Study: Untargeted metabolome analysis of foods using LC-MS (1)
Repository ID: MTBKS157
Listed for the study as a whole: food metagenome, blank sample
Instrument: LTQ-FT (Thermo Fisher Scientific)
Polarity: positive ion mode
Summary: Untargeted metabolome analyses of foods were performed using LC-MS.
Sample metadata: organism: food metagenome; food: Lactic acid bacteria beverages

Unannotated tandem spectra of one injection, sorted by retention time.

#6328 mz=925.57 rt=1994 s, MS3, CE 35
[440.2839, 3] [449.2077, 4] [646.1652, 5] [727.4014, 3]
[762.3881, 2] [781.4564, 3] [859.5145, 65] [871.5990, 11]
[889.5107, 100] [907.5152, 12]

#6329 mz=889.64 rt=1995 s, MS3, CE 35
[432.3030, 8] [440.4086, 12] [450.3668, 8] [533.4547, 7]
[554.3948, 8] [627.6590, 8] [628.7782, 12] [645.8082, 16]
[646.6029, 36] [871.5547, 100]

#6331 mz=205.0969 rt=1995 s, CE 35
[188.0441, 100]

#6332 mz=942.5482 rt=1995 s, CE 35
[646.3666, 6] [858.6118, 16] [859.6559, 26] [871.3445, 5]
[888.6412, 25] [889.6151, 48] [906.4123, 6] [907.5982, 17]
[924.7471, 57] [925.5668, 100]

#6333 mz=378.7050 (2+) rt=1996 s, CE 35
[226.0702, 14] [263.1563, 60] [305.1959, 10] [321.4134, 66]
[355.8080, 14] [370.0730, 82] [370.8523, 10] [494.3691, 100]
[495.4401, 22] [513.2626, 25]

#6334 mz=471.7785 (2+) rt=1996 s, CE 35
[244.1223, 47] [245.1712, 4] [440.3505, 4] [462.9628, 13]
[503.4633, 6] [645.5712, 2] [681.3809, 17] [682.5528, 6]
[699.4646, 100] [700.5333, 32]

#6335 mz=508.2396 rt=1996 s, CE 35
[235.0386, 24] [322.2399, 49] [375.1616, 29] [376.3547, 21]
[385.2231, 52] [386.2989, 31] [403.1816, 100] [404.2558, 87]
[490.2189, 61] [491.2768, 52]

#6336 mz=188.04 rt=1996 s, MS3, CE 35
[144.0958, 11] [145.9718, 100] [170.1171, 3]

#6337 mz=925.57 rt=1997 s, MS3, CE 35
[616.5872, 6] [646.4597, 9] [697.3172, 7] [727.5805, 10]
[858.7401, 14] [859.6456, 73] [871.7095, 7] [888.5100, 17]
[889.6238, 100] [907.4677, 16]

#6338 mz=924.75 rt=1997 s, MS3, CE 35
[440.4288, 5] [449.4788, 13] [627.4316, 3] [780.7452, 3]
[847.1815, 3] [858.5686, 67] [870.6716, 29] [888.1163, 10]
[888.7353, 100] [906.6391, 33]

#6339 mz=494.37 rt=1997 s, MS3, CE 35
[251.2508, 8] [339.1761, 15] [363.3130, 12] [379.2332, 14]
[381.2968, 17] [407.3496, 14] [459.4349, 8] [466.4296, 28]
[476.3819, 100] [477.3754, 36]

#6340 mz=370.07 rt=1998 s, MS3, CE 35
[263.2167, 84] [264.2351, 7] [312.8267, 28] [321.2025, 74]
[321.8726, 16] [347.3262, 15] [352.2538, 7] [355.7817, 47]
[361.1973, 100] [361.8447, 7]

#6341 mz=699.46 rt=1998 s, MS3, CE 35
[419.6190, 2] [518.1653, 5] [537.4854, 3] [599.3658, 2]
[615.4656, 42] [617.5466, 2] [627.4953, 10] [645.4306, 69]
[663.3306, 8] [681.4235, 100]

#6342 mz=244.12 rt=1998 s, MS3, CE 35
[130.1091, 20] [146.9972, 100] [226.2715, 10] [227.1886, 94]

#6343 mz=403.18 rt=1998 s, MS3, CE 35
[192.8766, 5] [220.1547, 7] [288.4204, 3] [303.8657, 7]
[316.2130, 3] [332.2933, 21] [334.2999, 5] [367.2555, 5]
[375.2371, 55] [385.2457, 100]

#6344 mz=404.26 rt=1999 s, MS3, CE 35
[151.1348, 4] [185.1287, 5] [186.1392, 5] [305.2802, 6]
[315.3547, 4] [317.3152, 10] [332.2676, 6] [333.2719, 14]
[376.1735, 68] [386.2165, 100]

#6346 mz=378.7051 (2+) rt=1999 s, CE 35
[226.1324, 13] [263.1513, 67] [305.3965, 14] [321.3595, 69]
[356.0084, 17] [361.1537, 13] [370.0365, 92] [494.3654, 100]
[495.3265, 21] [513.2633, 31]

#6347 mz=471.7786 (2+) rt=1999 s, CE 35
[244.2077, 41] [440.2369, 5] [462.8413, 10] [503.3703, 5]
[681.4414, 18] [699.4907, 100] [700.4529, 2]

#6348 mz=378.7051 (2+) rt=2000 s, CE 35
[226.1523, 16] [263.1804, 64] [305.3174, 17] [321.4140, 67]
[355.9713, 18] [370.0702, 96] [370.8606, 17] [494.3692, 100]
[495.3788, 25] [513.3314, 25]

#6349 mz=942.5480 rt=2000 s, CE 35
[727.5078, 6] [858.5490, 25] [859.5858, 24] [871.7491, 5]
[888.5688, 35] [889.5663, 53] [906.6940, 14] [907.6458, 15]
[924.6051, 59] [925.5620, 100]

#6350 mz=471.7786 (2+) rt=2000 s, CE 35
[244.1412, 51] [440.2876, 5] [453.8527, 4] [462.7766, 11]
[503.3238, 7] [665.3553, 4] [681.4955, 17] [682.5382, 8]
[699.4337, 100] [700.4466, 31]

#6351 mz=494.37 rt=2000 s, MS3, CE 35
[339.3171, 19] [363.2684, 13] [379.2986, 10] [381.3116, 19]
[407.3452, 7] [449.3957, 6] [459.3108, 4] [466.5085, 25]
[476.4242, 100] [477.4265, 26]

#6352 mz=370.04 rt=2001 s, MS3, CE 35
[263.2063, 80] [264.2275, 12] [296.4030, 10] [312.7755, 25]
[321.3329, 100] [339.1728, 11] [346.7428, 29] [355.9460, 31]
[361.2038, 98] [362.1416, 8]

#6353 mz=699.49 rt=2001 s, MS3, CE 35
[537.5443, 5] [615.4858, 44] [617.4909, 3] [627.4572, 7]
[645.5104, 62] [663.3210, 14] [681.5062, 100]

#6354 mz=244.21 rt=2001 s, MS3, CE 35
[129.8903, 18] [146.9944, 100] [225.9925, 4] [227.0812, 70]

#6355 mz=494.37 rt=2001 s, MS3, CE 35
[339.2683, 13] [357.4250, 5] [363.1650, 14] [379.5170, 11]
[381.3570, 20] [407.4849, 9] [459.2266, 8] [466.4769, 22]
[476.4001, 100] [477.3764, 34]

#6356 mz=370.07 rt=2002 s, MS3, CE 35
[120.0768, 6] [263.1895, 73] [264.1459, 8] [296.2650, 6]
[312.6899, 27] [321.2491, 94] [347.3504, 30] [355.8280, 26]
[361.0474, 100] [361.9236, 13]

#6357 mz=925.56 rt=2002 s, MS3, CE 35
[616.5740, 11] [628.5528, 7] [646.8017, 6] [697.4328, 10]
[761.5988, 9] [859.5081, 83] [871.2474, 8] [888.8289, 6]
[889.5699, 100] [907.6618, 30]

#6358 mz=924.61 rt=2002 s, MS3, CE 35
[414.4169, 3] [449.4127, 3] [615.4656, 5] [645.3820, 5]
[780.5181, 9] [841.3157, 5] [858.5665, 100] [870.6840, 9]
[888.5984, 83] [906.6461, 7]

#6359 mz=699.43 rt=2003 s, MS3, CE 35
[449.4803, 2] [518.3733, 4] [537.4236, 4] [549.3821, 4]
[615.5054, 48] [627.4832, 7] [645.4749, 65] [663.3276, 13]
[681.4439, 100]

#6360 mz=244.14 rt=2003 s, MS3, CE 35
[100.8832, 4] [115.0686, 2] [129.9973, 12] [146.9601, 97]
[198.1669, 2] [226.0480, 11] [227.1959, 100]

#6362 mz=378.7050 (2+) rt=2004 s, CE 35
[226.0846, 15] [263.2066, 58] [305.2107, 13] [312.6562, 12]
[321.3615, 56] [370.0642, 87] [476.3821, 10] [494.3550, 100]
[495.4004, 19] [513.2596, 18]

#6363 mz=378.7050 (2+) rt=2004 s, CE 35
[226.1659, 13] [263.1362, 68] [305.3234, 11] [321.4014, 66]
[355.9521, 19] [370.0475, 89] [370.8390, 12] [494.3679, 100]
[495.3742, 24] [513.2545, 25]

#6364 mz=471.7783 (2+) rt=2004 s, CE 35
[244.1812, 38] [430.0115, 2] [440.2660, 5] [453.9239, 5]
[462.7643, 7] [503.3542, 5] [645.6154, 3] [681.4269, 17]
[699.4405, 100] [700.3920, 3]

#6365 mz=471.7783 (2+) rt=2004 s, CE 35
[244.1081, 48] [440.2485, 5] [454.0205, 7] [462.9275, 13]
[503.4196, 5] [665.4158, 4] [681.4205, 16] [682.3746, 6]
[699.4659, 100] [700.4645, 26]

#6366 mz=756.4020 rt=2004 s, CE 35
[364.2438, 9] [381.3586, 7] [400.3684, 7] [466.4670, 9]
[476.3425, 12] [494.3215, 100] [641.4797, 20] [738.1756, 8]
[738.9854, 8] [739.6562, 6]

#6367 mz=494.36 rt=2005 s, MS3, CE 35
[339.3415, 11] [361.4109, 4] [363.1700, 12] [379.3941, 12]
[381.3077, 23] [407.3641, 7] [433.5020, 5] [466.3560, 29]
[476.3843, 100] [477.3477, 29]

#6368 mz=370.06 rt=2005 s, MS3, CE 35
[209.2653, 5] [263.1404, 54] [278.8241, 5] [312.6158, 23]
[321.3308, 36] [347.0088, 18] [352.3669, 6] [353.1345, 6]
[355.7497, 34] [361.0464, 100]

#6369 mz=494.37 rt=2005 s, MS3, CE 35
[339.2939, 6] [363.2707, 14] [379.4170, 18] [381.2731, 24]
[406.9872, 5] [449.1707, 6] [459.3341, 5] [466.4173, 25]
[476.3423, 100] [477.2758, 41]

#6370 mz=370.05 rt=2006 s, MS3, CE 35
[263.2029, 58] [296.6078, 9] [312.7816, 12] [321.2134, 59]
[321.9314, 10] [338.5832, 10] [346.9140, 7] [355.8338, 48]
[361.2114, 100] [361.8819, 17]

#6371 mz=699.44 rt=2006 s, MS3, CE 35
[519.5598, 2] [537.4910, 5] [549.6000, 8] [615.5026, 46]
[627.3256, 4] [645.5323, 61] [663.4379, 7] [671.5316, 4]
[681.4809, 100]

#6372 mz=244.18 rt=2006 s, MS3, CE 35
[116.1230, 3] [129.8742, 17] [146.9739, 100] [198.2649, 3]
[209.1687, 2] [226.0131, 11] [227.0890, 76]

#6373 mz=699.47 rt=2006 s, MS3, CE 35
[518.4711, 6] [537.4244, 5] [549.4401, 13] [615.4069, 36]
[627.4095, 6] [645.4416, 57] [663.3826, 10] [681.3970, 100]

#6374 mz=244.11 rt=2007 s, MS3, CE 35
[115.2430, 3] [130.0114, 6] [146.9816, 100] [198.1550, 4]
[226.3034, 18] [227.1052, 84]

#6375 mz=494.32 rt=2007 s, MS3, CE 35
[322.3317, 5] [339.0868, 7] [357.1917, 11] [363.3288, 8]
[379.1675, 12] [381.3696, 21] [407.3029, 27] [466.3708, 36]
[476.3773, 100] [477.5109, 36]

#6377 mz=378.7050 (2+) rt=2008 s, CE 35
[263.1285, 54] [288.3235, 19] [321.4026, 62] [370.0755, 100]
[370.8494, 20] [452.1640, 24] [494.3299, 98] [495.3542, 22]
[513.3133, 22] [565.2525, 18]

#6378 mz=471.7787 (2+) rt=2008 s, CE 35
[244.1536, 36] [429.8454, 3] [440.2713, 3] [444.7636, 4]
[453.5792, 6] [462.8361, 6] [503.3236, 6] [681.4239, 14]
[699.4724, 100] [700.5425, 8]

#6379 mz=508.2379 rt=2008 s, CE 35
[235.0698, 22] [322.1512, 29] [375.2719, 34] [385.3190, 48]
[403.1974, 100] [437.3834, 18] [490.2898, 54] [491.4132, 11]
[499.2945, 27] [499.8991, 21]

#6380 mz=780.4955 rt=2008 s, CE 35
[244.1215, 30] [440.3505, 27] [519.3702, 21] [537.5190, 100]
[553.3762, 23] [738.9835, 10] [758.5366, 19] [762.3969, 37]
[763.5955, 31] [767.4406, 25]

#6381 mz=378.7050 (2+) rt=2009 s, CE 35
[263.1440, 69] [288.2935, 40] [321.4178, 69] [370.0382, 90]
[370.8689, 25] [452.1929, 56] [494.3991, 100] [495.3525, 29]
[513.3018, 20] [565.2425, 42]

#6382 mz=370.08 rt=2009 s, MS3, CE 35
[263.2007, 78] [296.4698, 24] [312.8338, 20] [321.3339, 73]
[322.3170, 8] [346.9825, 42] [355.7100, 69] [356.3624, 20]
[361.3712, 100] [362.2030, 6]

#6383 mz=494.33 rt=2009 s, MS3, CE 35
[339.3057, 17] [363.2627, 19] [379.2747, 18] [381.3972, 27]
[407.2669, 16] [449.3819, 10] [459.3697, 6] [466.3962, 34]
[476.3010, 100] [477.4054, 40]

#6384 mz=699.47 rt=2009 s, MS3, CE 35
[325.3386, 3] [537.3355, 5] [549.5314, 28] [615.4053, 44]
[617.5915, 3] [627.2239, 5] [645.5287, 48] [663.4886, 8]
[681.4788, 100]

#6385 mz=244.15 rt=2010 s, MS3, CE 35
[130.0204, 12] [147.0121, 92] [198.3324, 3] [226.1414, 14]
[227.0499, 100]

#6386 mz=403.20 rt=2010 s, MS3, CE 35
[185.0342, 5] [208.0441, 3] [238.3044, 4] [306.0532, 18]
[332.1875, 25] [357.2434, 6] [375.2228, 100] [385.2083, 72]

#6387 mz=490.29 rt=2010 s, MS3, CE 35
[235.2393, 50] [275.2589, 20] [278.8375, 19] [305.9499, 36]
[322.2804, 100] [357.5664, 19] [385.3205, 75] [429.4383, 34]
[446.2818, 60] [455.1851, 72]

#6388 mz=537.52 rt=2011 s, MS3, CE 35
[310.1323, 8] [323.3527, 16] [325.2575, 4] [341.5416, 29]
[424.7630, 9] [509.3101, 3] [519.4480, 100] [520.6771, 3]

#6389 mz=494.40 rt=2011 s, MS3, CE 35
[214.3478, 11] [339.0920, 17] [379.4794, 14] [433.5322, 18]
[458.0864, 12] [460.2690, 15] [466.2020, 33] [476.3045, 100]
[477.4633, 37] [478.3187, 17]

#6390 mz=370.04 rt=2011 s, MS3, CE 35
[227.1879, 6] [251.1306, 6] [263.2543, 61] [312.9529, 12]
[321.4073, 100] [326.0648, 7] [347.0335, 23] [347.8488, 13]
[356.0013, 37] [361.1578, 73]

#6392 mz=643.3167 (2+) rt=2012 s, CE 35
[481.4377, 14] [538.3226, 32] [587.0507, 100] [634.7827, 15]
[751.4890, 27] [923.4658, 24] [961.4607, 61] [962.4980, 26]
[1075.5841, 13] [1076.5833, 13]

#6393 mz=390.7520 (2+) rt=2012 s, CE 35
[244.1791, 61] [341.2352, 33] [381.8486, 4] [440.2365, 43]
[441.4040, 3] [537.3898, 100] [538.5345, 7] [553.4750, 4]
[634.4012, 4]

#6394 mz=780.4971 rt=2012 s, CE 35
[244.2114, 23] [440.3104, 56] [509.4205, 9] [519.6124, 23]
[537.3488, 100] [553.4026, 13] [718.9812, 19] [762.4018, 12]
[763.4445, 11] [764.0593, 21]

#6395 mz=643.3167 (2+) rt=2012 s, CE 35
[363.2382, 19] [538.5081, 29] [587.0751, 100] [634.6277, 29]
[751.4510, 24] [923.5441, 23] [924.5129, 17] [961.5140, 61]
[962.5585, 24] [1075.4858, 20]

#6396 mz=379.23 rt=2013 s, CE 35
[175.2104, 29] [226.1222, 20] [263.1163, 60] [264.2110, 14]
[288.2709, 100] [313.1318, 13] [321.3473, 62] [353.2942, 22]
[370.0347, 97] [370.8612, 25]

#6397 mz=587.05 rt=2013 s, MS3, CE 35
[185.1210, 41] [212.0894, 96] [363.1860, 69] [394.4115, 34]
[443.1069, 68] [460.6542, 58] [478.4678, 100] [481.4711, 98]
[538.7736, 39] [557.2635, 47]

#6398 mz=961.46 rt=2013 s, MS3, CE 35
[581.4938, 9] [599.3753, 66] [686.3145, 12] [751.4434, 30]
[797.2997, 17] [815.5421, 16] [833.4338, 22] [907.4786, 15]
[925.4694, 15] [943.5467, 100]

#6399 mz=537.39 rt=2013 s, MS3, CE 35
[323.2924, 56] [341.3676, 9] [393.4358, 8] [409.2032, 5]
[422.4503, 12] [424.4685, 12] [502.5889, 3] [509.4827, 17]
[519.4172, 100] [520.4865, 6]

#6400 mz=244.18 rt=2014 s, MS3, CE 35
[100.9064, 3] [128.8994, 4] [130.0505, 12] [147.0056, 100]
[227.0149, 92]

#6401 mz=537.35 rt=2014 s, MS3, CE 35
[310.1442, 4] [323.3365, 49] [341.3787, 13] [409.2471, 4]
[422.2296, 17] [424.3748, 4] [440.2911, 4] [468.6302, 4]
[509.4131, 11] [519.4988, 100]

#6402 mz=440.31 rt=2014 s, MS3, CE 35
[146.9724, 3] [227.0634, 5] [244.0603, 100] [294.3655, 2]

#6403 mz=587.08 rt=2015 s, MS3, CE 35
[212.2398, 100] [276.2155, 38] [363.3199, 75] [478.1681, 88]
[481.7708, 53] [482.4042, 44] [538.4044, 37] [567.6891, 73]
[569.3290, 30] [578.3841, 72]

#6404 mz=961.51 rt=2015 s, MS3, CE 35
[589.4310, 11] [599.3441, 58] [607.5301, 11] [694.5801, 12]
[751.3065, 19] [797.3398, 12] [833.5801, 19] [925.3215, 6]
[926.6116, 15] [943.6428, 100]

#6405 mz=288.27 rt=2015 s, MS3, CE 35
[130.8321, 4] [156.2649, 6] [157.2186, 4] [175.1286, 32]
[228.1851, 9] [229.1612, 14] [253.3189, 8] [267.7444, 8]
[271.2841, 100]

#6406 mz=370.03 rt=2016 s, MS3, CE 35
[234.4250, 11] [250.9992, 9] [263.1255, 37] [302.9352, 11]
[312.5318, 40] [321.4150, 40] [347.1079, 13] [355.9591, 26]
[361.0804, 100] [361.9019, 35]

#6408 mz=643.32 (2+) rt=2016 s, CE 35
[363.2104, 13] [529.6488, 12] [538.5099, 20] [587.0574, 100]
[634.6397, 20] [751.4128, 31] [923.4595, 27] [961.5500, 61]
[962.5526, 25] [1075.5811, 20]

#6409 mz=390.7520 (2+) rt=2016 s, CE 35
[244.1460, 56] [341.3247, 35] [440.3085, 35] [537.3862, 100]
[538.5094, 4] [553.5015, 4] [634.4885, 3]

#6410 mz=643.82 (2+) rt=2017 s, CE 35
[363.2868, 12] [538.4756, 23] [587.0441, 100] [634.6995, 26]
[751.3748, 26] [752.4263, 12] [923.5403, 23] [961.4832, 52]
[962.5112, 31] [1075.5991, 17]

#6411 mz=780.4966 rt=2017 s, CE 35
[244.2221, 30] [323.3040, 14] [440.3739, 49] [509.4359, 9]
[519.4396, 19] [537.4036, 100] [553.4373, 13] [761.7865, 6]
[762.7810, 7] [763.6988, 9]

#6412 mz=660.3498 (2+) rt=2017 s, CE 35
[244.2298, 17] [440.3952, 11] [537.3333, 50] [552.5098, 100]
[570.4702, 23] [642.2619, 63] [860.5543, 18] [1058.5605, 21]
[1076.5972, 31] [1077.6742, 11]

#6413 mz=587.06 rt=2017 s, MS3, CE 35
[212.0408, 97] [292.3396, 14] [363.2403, 32] [424.2831, 21]
[472.3369, 18] [481.5433, 100] [538.3522, 52] [539.0816, 29]
[578.1508, 33] [579.7529, 18]

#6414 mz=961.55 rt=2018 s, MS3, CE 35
[470.4938, 12] [581.3561, 15] [599.4025, 55] [751.4024, 65]
[769.6874, 16] [797.5932, 21] [815.3160, 31] [833.3802, 13]
[925.5727, 13] [943.5444, 100]

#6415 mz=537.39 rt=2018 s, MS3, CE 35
[306.2346, 3] [323.3610, 51] [341.4009, 13] [393.4093, 6]
[409.2329, 4] [422.3616, 8] [424.4252, 10] [509.5220, 12]
[519.4157, 100] [520.5022, 6]

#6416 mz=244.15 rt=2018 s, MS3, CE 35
[130.0326, 13] [147.0197, 99] [226.0270, 9] [227.1289, 100]

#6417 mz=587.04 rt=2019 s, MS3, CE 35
[211.9929, 29] [332.2173, 11] [394.3434, 31] [422.0499, 19]
[473.0193, 12] [478.2206, 15] [481.5316, 100] [530.0486, 15]
[556.2394, 16] [578.1738, 50]

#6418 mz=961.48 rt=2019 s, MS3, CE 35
[415.2542, 8] [443.5451, 9] [484.5994, 9] [599.4971, 40]
[676.2973, 8] [733.5901, 29] [751.4245, 39] [833.3687, 11]
[925.6070, 13] [943.5088, 100]

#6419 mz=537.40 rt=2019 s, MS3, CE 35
[323.2814, 48] [341.3492, 10] [350.9827, 2] [381.1604, 4]
[409.3567, 3] [422.2892, 7] [424.4284, 5] [438.1603, 4]
[509.6146, 19] [519.5151, 100]

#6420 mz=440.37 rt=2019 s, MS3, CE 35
[226.4001, 3] [227.0446, 4] [244.0685, 100]

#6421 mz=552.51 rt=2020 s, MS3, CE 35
[226.2491, 6] [244.1575, 100] [267.0687, 7] [440.2426, 26]
[479.3768, 8] [525.9020, 5] [534.7599, 12] [537.4977, 18]
[543.3782, 80] [544.0041, 38]

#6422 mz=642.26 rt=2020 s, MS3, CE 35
[244.1848, 12] [470.8932, 13] [479.4590, 17] [489.6203, 11]
[537.1969, 14] [543.4844, 53] [550.0930, 6] [552.3991, 100]
[598.4557, 7] [630.1309, 12]

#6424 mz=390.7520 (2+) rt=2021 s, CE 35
[244.2062, 56] [341.2482, 36] [381.8477, 2] [440.2895, 37]
[537.3934, 100] [538.4722, 5] [553.4111, 5] [634.5655, 3]

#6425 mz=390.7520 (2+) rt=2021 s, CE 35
[244.1306, 63] [245.2118, 7] [341.2695, 39] [342.3113, 7]
[440.2657, 46] [441.3933, 5] [537.3840, 100] [538.4077, 28]
[553.3774, 5] [634.5507, 6]

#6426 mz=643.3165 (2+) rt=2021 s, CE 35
[363.2250, 17] [538.5745, 32] [587.0998, 100] [626.1204, 13]
[634.5730, 21] [751.4218, 25] [923.4736, 27] [961.5535, 65]
[962.6279, 26] [1075.5742, 24]

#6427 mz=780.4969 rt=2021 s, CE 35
[244.1548, 29] [323.3336, 11] [440.2339, 50] [441.4539, 13]
[519.4001, 21] [520.4175, 12] [537.4113, 100] [538.4427, 34]
[553.4145, 14] [763.5621, 14]

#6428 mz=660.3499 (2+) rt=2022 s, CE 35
[244.1775, 25] [537.5746, 34] [552.2562, 100] [552.9049, 23]
[570.6342, 22] [642.7606, 30] [860.4927, 13] [879.1995, 14]
[1058.6030, 22] [1076.3142, 22]

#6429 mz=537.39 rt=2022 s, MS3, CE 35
[323.2778, 64] [341.2975, 10] [393.4108, 12] [422.5098, 7]
[424.4521, 12] [440.4377, 4] [466.3401, 4] [509.3051, 13]
[519.4164, 100] [520.2999, 4]

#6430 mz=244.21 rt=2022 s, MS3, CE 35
[129.9963, 9] [147.0477, 80] [198.2342, 3] [226.0449, 4]
[227.1342, 100]

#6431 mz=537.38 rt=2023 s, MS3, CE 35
[306.3446, 4] [323.2490, 48] [341.4317, 9] [393.2612, 5]
[422.5216, 10] [424.3230, 6] [440.5076, 4] [509.5572, 13]
[519.4401, 100] [520.3851, 4]

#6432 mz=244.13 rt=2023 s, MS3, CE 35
[129.0387, 3] [129.9498, 8] [147.0135, 77] [198.2529, 3]
[199.0934, 3] [227.1054, 100]

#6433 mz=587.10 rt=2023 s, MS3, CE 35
[212.0876, 100] [315.2112, 17] [336.3862, 15] [421.8195, 29]
[461.7167, 90] [533.0201, 57] [579.0186, 43]

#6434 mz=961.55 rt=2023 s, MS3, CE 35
[362.8528, 15] [363.5036, 19] [478.3536, 10] [599.4622, 100]
[650.5389, 13] [668.1506, 27] [751.4059, 80] [833.5071, 41]
[925.4101, 46] [943.4849, 91]

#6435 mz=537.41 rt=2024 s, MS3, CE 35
[306.3110, 6] [323.4590, 47] [341.3141, 8] [381.2582, 3]
[393.5195, 5] [409.5167, 3] [422.4191, 7] [424.3221, 6]
[509.7003, 6] [519.5371, 100]

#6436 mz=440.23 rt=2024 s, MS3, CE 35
[244.1331, 100] [422.2623, 3]

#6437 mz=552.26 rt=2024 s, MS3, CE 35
[244.1665, 100] [313.2105, 7] [440.2917, 8] [479.3154, 11]
[521.1657, 17] [543.4745, 51]

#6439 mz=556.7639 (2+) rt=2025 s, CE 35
[433.7878, 32] [439.7358, 4] [448.7439, 100] [449.7905, 3]
[457.6495, 12] [466.7171, 43] [538.6035, 26] [584.3047, 2]
[765.5641, 4] [788.6598, 10]

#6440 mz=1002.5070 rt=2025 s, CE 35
[561.2808, 5] [655.6100, 6] [750.5001, 15] [751.4771, 7]
[758.3853, 6] [768.4314, 87] [769.4110, 58] [786.4167, 100]
[883.5854, 5] [984.3772, 15]

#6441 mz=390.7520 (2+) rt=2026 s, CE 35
[244.1510, 61] [245.2068, 4] [341.3134, 39] [342.4194, 6]
[440.2693, 41] [441.3305, 6] [537.4319, 100] [538.5800, 21]
[553.4781, 3] [634.5471, 4]

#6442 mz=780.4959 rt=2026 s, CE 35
[244.1508, 34] [323.3165, 16] [440.2773, 57] [519.4439, 17]
[520.4155, 12] [537.4429, 100] [538.4472, 31] [553.3567, 15]
[763.5223, 17] [764.6745, 10]

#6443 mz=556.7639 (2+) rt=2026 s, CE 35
[433.7554, 24] [434.3640, 12] [448.7191, 100] [449.3278, 30]
[457.6749, 9] [466.7568, 34] [538.6924, 51] [539.5184, 11]
[547.7856, 8] [788.5073, 18]

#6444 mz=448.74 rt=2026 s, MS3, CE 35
[132.0433, 3] [243.1026, 13] [261.2455, 5] [309.8143, 5]
[360.3906, 2] [374.1818, 23] [383.2180, 29] [430.8502, 18]
[439.8041, 100] [443.9440, 3]

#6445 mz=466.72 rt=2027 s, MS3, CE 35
[145.7857, 5] [243.2200, 12] [261.0021, 6] [433.7661, 60]
[434.8934, 8] [439.7897, 38] [440.7308, 5] [447.1178, 8]
[448.7865, 100] [457.8096, 6]

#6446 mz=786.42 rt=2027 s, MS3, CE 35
[495.6236, 3] [553.6675, 7] [554.4813, 8] [559.1066, 3]
[596.0323, 3] [653.9750, 6] [655.6927, 4] [750.3724, 7]
[768.5278, 100] [769.3333, 6]

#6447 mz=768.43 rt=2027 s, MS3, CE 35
[523.4360, 11] [566.3876, 12] [584.3790, 11] [637.7820, 10]
[649.9036, 15] [655.2512, 17] [689.3915, 10] [722.6658, 18]
[750.4865, 100] [751.5438, 36]

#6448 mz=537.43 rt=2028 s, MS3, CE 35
[310.2032, 6] [323.3251, 56] [341.3473, 10] [393.4853, 11]
[422.3229, 7] [424.2257, 16] [440.3920, 5] [509.5218, 19]
[519.3860, 100] [520.4170, 4]

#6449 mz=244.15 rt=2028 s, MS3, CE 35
[130.0555, 9] [147.0312, 100] [198.3357, 2] [209.2073, 3]
[226.2198, 11] [227.1415, 80]

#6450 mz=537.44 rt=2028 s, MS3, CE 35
[182.9245, 4] [323.3624, 67] [325.3348, 5] [341.1465, 9]
[393.3876, 13] [424.4376, 8] [476.5051, 8] [509.5549, 18]
[519.5645, 100] [520.4647, 14]

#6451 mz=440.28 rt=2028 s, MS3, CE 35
[209.2935, 3] [227.2258, 8] [244.1927, 100] [294.1321, 3]

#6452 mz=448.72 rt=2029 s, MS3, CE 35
[141.0153, 10] [243.0963, 8] [261.0617, 6] [263.1760, 7]
[365.2386, 8] [369.1632, 6] [374.2721, 46] [383.5247, 39]
[430.9612, 16] [439.8092, 100]

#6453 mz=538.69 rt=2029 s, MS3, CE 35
[353.8718, 12] [439.7095, 88] [442.3566, 9] [448.7983, 100]
[449.4639, 41] [460.9466, 17] [522.3950, 21]
